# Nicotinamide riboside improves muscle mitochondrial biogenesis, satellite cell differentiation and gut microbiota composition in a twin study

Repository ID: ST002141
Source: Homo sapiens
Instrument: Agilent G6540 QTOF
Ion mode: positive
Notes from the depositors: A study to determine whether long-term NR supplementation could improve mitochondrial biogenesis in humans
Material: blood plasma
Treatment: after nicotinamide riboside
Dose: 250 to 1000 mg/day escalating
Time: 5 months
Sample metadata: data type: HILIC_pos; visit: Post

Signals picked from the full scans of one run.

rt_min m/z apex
7.32 242.223 4.1e2
7.33 350.326 1.2e3
7.33 225.132 4.8e2
7.33 145.076 4.2e2
7.34 239.147 6.3e2
7.35 70.065 9.2e2
7.35 166.122 4.3e2
7.35 377.322 4.1e2
7.35 364.304 4.0e2
7.36 172.955 5.0e2
7.36 165.111 4.8e2
7.36 272.233 4.5e2
7.38 125.986 9.5e2
7.38 225.130 6.4e2
7.39 167.013 7.0e2
7.39 336.319 6.5e2
7.39 708.505 6.2e2
7.39 203.065 5.8e2
7.39 214.253 3.8e2
7.39 213.197 3.8e2
7.40 394.165 9.5e2
7.40 172.957 7.3e2
7.40 311.315 5.0e2
7.42 64.016 1.1e3
7.42 316.318 4.8e2
7.42 157.060 4.0e2
7.43 199.133 4.7e2
7.44 123.085 1.2e3
7.44 141.958 8.5e2
7.44 325.203 5.4e2
7.44 165.111 5.2e2
7.45 527.157 6.9e2
7.45 437.346 5.4e2
7.45 150.111 3.8e2
7.46 156.113 5.0e2
7.47 208.133 7.1e2
7.47 226.181 7.0e2
7.47 565.566 5.5e2
7.47 289.293 4.3e2
7.47 675.675 4.1e2
7.48 145.076 4.3e2
7.49 182.985 1.2e3
7.49 537.535 8.6e2
7.49 227.173 6.7e2
7.49 239.150 4.5e2
7.50 193.142 6.7e2
7.50 229.198 4.1e2
7.50 658.505 4.1e2
7.50 377.324 4.0e2
7.51 184.143 4.5e2
7.51 425.366 4.0e2
7.52 708.511 5.7e2
7.52 111.055 4.1e2
7.54 288.290 1.3e3
7.54 225.132 4.3e2
7.55 359.008 7.7e2
7.55 90.935 4.7e2
7.55 358.368 4.5e2
7.55 181.987 4.4e2
7.55 538.538 4.3e2
7.56 355.011 2.3e3
7.56 137.070 7.7e2
7.56 351.329 4.1e2
7.57 123.056 5.1e2
7.59 285.971 7.1e2
7.59 307.005 6.8e2
7.59 112.006 5.9e2
7.59 225.987 3.8e2
7.60 239.016 1.4e3
7.60 223.988 9.7e2
7.60 111.010 5.7e2
7.61 197.990 7.7e2
7.61 311.970 5.6e2
7.61 203.065 5.6e2
7.61 241.014 4.5e2
7.62 110.009 2.3e3
7.62 350.015 1.4e3
7.62 181.133 5.2e2
7.62 182.962 4.7e2
7.62 571.457 4.4e2
7.63 214.252 3.8e2
7.64 158.153 1.2e3
7.64 195.185 6.2e2
7.64 165.113 4.5e2
7.65 199.128 5.5e2
7.66 437.347 6.5e2
7.66 237.232 6.1e2
7.66 384.402 5.1e2
7.66 679.509 4.3e2
7.67 182.985 1.1e3
7.68 658.510 4.5e2
7.68 571.463 4.4e2
7.68 137.071 4.4e2
7.68 538.537 3.9e2
7.69 370.999 1.4e3
7.69 284.295 9.0e2
7.70 142.097 8.6e2
7.70 112.040 5.0e2
7.71 199.131 5.4e2
7.72 139.123 9.3e2
7.72 141.958 5.9e2
7.73 276.196 9.4e2
7.73 556.440 6.4e2
7.74 584.471 4.5e2
7.75 708.508 5.2e2
7.76 226.158 6.5e2
7.76 125.986 6.3e2
7.76 227.171 5.7e2
7.76 336.319 4.9e2
7.77 208.132 8.7e2
7.77 483.408 5.0e2
7.77 333.301 4.0e2
7.78 527.434 5.9e2
7.78 210.159 4.1e2
7.78 312.363 3.8e2
7.79 136.111 9.9e2
7.79 139.050 5.2e2
7.80 199.130 7.2e2
7.80 123.087 6.7e2
7.80 212.144 5.9e2
7.80 380.335 5.7e2
7.80 184.984 5.1e2
7.80 235.000 4.3e2
7.81 244.192 9.3e2
7.81 124.039 4.7e2
7.83 141.959 6.6e2
7.83 129.101 6.1e2
7.83 437.347 5.0e2
7.83 413.262 4.6e2
7.83 312.325 4.4e2
7.83 279.160 4.2e2
7.84 227.175 7.7e2
7.84 468.389 7.6e2
7.84 428.337 5.5e2
7.84 225.129 4.8e2
7.85 243.287 7.0e2
7.85 239.148 4.6e2
7.85 111.055 4.5e2
7.86 222.113 1.1e3
7.86 168.122 6.6e2
7.86 142.946 4.9e2
7.87 409.369 4.8e2
7.89 123.084 8.7e2
7.90 229.199 7.3e2
7.90 556.446 6.2e2
7.90 308.296 4.5e2
7.91 145.985 5.4e2
7.91 142.099 4.4e2
7.92 311.313 4.3e2
7.93 263.015 8.3e2
7.93 469.389 5.6e2
7.93 316.320 5.2e2
7.93 165.111 4.6e2
7.93 243.027 3.9e2
7.94 149.023 9.5e2
7.94 308.913 9.0e2
7.94 235.092 8.1e2
7.94 475.835 5.4e2
7.94 137.982 5.1e2
7.94 387.837 4.4e2
7.94 90.935 4.3e2
7.95 382.882 1.5e3
7.95 142.939 1.4e3
7.95 158.154 1.2e3
7.95 366.908 1.1e3
7.95 675.676 1.0e3
7.95 450.888 9.5e2
7.95 470.882 8.9e2
7.95 381.878 6.7e2
7.95 284.914 6.2e2
7.95 123.056 5.9e2
7.95 371.866 5.6e2
7.95 502.829 4.9e2
7.95 169.061 4.3e2
7.95 178.122 4.1e2
7.96 452.394 8.9e2
7.96 160.061 6.9e2
7.96 346.009 5.9e2
7.96 146.079 4.5e2
7.97 225.131 5.4e2
7.97 262.889 5.0e2
7.98 384.347 1.1e3
7.98 202.998 7.1e2
7.98 157.133 4.7e2
7.99 234.948 7.9e2
7.99 141.959 5.4e2
7.99 538.537 4.1e2
8.00 378.319 6.5e2
8.01 435.322 9.3e2
8.01 116.071 4.7e2
8.01 157.170 4.4e2
8.02 308.292 4.0e2
8.03 137.071 6.6e2
8.03 437.343 4.9e2
8.03 565.568 4.8e2
8.03 354.341 3.8e2
8.04 336.321 6.1e2
8.05 347.016 8.5e2
8.05 165.111 6.4e2
8.05 707.494 5.0e2
